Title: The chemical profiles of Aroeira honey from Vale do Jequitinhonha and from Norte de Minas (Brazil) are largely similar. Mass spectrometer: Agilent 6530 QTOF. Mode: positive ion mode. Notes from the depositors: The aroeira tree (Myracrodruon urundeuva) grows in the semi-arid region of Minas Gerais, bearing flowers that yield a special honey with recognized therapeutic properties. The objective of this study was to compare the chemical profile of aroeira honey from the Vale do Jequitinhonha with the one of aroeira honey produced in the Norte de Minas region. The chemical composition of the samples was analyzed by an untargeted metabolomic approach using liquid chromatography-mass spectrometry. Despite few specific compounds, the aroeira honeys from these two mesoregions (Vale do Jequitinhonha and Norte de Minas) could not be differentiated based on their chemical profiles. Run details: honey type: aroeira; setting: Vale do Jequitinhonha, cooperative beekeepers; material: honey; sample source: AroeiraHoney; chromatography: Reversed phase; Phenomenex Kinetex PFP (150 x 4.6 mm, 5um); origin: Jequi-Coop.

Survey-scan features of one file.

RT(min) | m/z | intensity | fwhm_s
2.70 | 502.152 | 3.2e3 | 3
2.70 | 370.085 | 3.1e3 | 6
2.70 | 337.022 | 3.1e3 | 18
2.70 | 112.076 | 3.1e3 | 20
2.70 | 146.118 | 3.1e3 | 4
2.70 | 156.102 | 2.9e3 | 2
2.70 | 293.172 | 2.4e3 | 4
2.70 | 101.008 | 2.2e3 | 13
2.70 | 280.055 | 1.9e3 | 6
2.70 | 581.096 | 1.6e3 | 6
2.70 | 123.049 | 1.5e3 | 5
2.70 | 301.050 | 1.4e3 | 4
2.70 | 190.107 | 1.3e3 | 4
2.70 | 174.046 | 1.2e3 | 4
2.70 | 641.099 | 1.1e3 | 7
2.70 | 441.093 | 1.1e3 | 6
2.71 | 354.108 | 4.6e3 | 7
2.71 | 289.001 | 3.3e3 | 10
2.71 | 243.104 | 3.2e3 | 9
2.71 | 291.040 | 3.1e3 | 21
2.71 | 136.042 | 2.7e3 | 4
2.71 | 245.051 | 2.6e3 | 11
2.71 | 340.151 | 2.3e3 | 2
2.71 | 229.030 | 2.0e3 | 7
2.71 | 125.046 | 2.0e3 | 7
2.71 | 274.127 | 1.9e3 | 13
2.71 | 379.034 | 1.8e3 | 9
2.71 | 290.157 | 1.4e3 | 7
2.71 | 265.047 | 1.3e3 | 3
2.71 | 365.058 | 1.3e3 | 3
2.71 | 577.108 | 1.2e3 | 7
2.71 | 361.152 | 1.1e3 | 9
2.71 | 110.031 | 1.1e3 | 7
2.72 | 174.969 | 5.4e3 | 23
2.72 | 307.012 | 4.7e3 | 14
2.72 | 247.040 | 4.1e3 | 23
2.72 | 533.658 | 1.7e3 | 5
2.72 | 273.029 | 1.3e3 | 9
2.72 | 369.031 | 1.3e3 | 13
2.72 | 186.076 | 1.2e3 | 17
